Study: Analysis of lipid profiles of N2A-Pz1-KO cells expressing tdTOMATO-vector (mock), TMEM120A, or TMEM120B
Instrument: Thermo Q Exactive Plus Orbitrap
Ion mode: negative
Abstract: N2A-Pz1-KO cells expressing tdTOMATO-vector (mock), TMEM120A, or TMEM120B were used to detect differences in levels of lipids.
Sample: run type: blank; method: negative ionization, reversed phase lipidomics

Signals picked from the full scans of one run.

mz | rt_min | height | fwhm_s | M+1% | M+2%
213.1497 | 6.17 | 8.8e4 | 10 | 18 | -
230.9801 | 6.21 | 1.5e5 | 6 | - | -
203.0327 | 6.22 | 3.7e5 | 8 | - | -
211.1340 | 6.23 | 8.8e4 | 3 | - | -
230.9801 | 6.38 | 1.2e5 | 8 | - | -
206.0071 | 6.38 | 8.6e4 | 8 | - | -
253.1446 | 6.39 | 3.2e5 | 14 | 17 | -
461.1816 | 6.50 | 2.4e5 | 14 | - | -
444.9726 | 6.51 | 1.6e5 | 19 | - | -
203.0327 | 6.57 | 3.8e5 | 44 | - | -
446.1901 | 6.60 | 2.5e5 | 12 | - | -
250.9760 | 6.60 | 1.4e5 | 22 | - | -
445.1868 | 6.63 | 9.3e5 | 12 | - | -
231.9785 | 6.64 | 1.5e5 | 6 | - | -
231.9785 | 6.72 | 1.4e5 | 7 | - | -
494.9694 | 6.74 | 2.6e5 | 35 | 12 | -
231.9786 | 6.83 | 1.1e5 | 43 | - | -
218.0064 | 6.85 | 1.4e5 | 17 | - | -
239.0597 | 6.89 | 1.9e5 | 23 | - | -
206.0071 | 7.04 | 8.5e4 | 36 | 11 | -
211.1341 | 7.06 | 1.8e6 | 12 | 13 | 1
348.2755 | 7.16 | 1.3e5 | 31 | - | -
223.1340 | 7.17 | 8.7e4 | 4 | 20 | -
239.1290 | 7.19 | 3.8e5 | 25 | - | -
225.1497 | 7.19 | 1.2e5 | 12 | - | -
225.1497 | 7.24 | 1.4e5 | 3 | - | -
218.0064 | 7.24 | 1.1e5 | 34 | - | -
223.1340 | 7.29 | 9.5e4 | 3 | - | -
218.0312 | 7.35 | 1.1e5 | 15 | - | -
253.1446 | 7.38 | 1.2e5 | 77 | - | -
293.1759 | 7.49 | 2.3e5 | 46 | - | -
227.0541 | 7.55 | 8.9e4 | 8 | - | -
241.1446 | 7.57 | 1.4e5 | 27 | - | -
255.1966 | 7.58 | 9.8e4 | 69 | - | -
241.1446 | 7.63 | 1.4e5 | 16 | - | -
445.1995 | 7.68 | 5.4e5 | 12 | 24 | 3
421.1551 | 7.70 | 8.9e4 | 8 | - | -
225.1497 | 7.71 | 4.1e5 | 38 | - | -
299.0807 | 7.72 | 9.2e4 | 11 | - | -
239.1290 | 7.72 | 8.5e4 | 18 | - | -
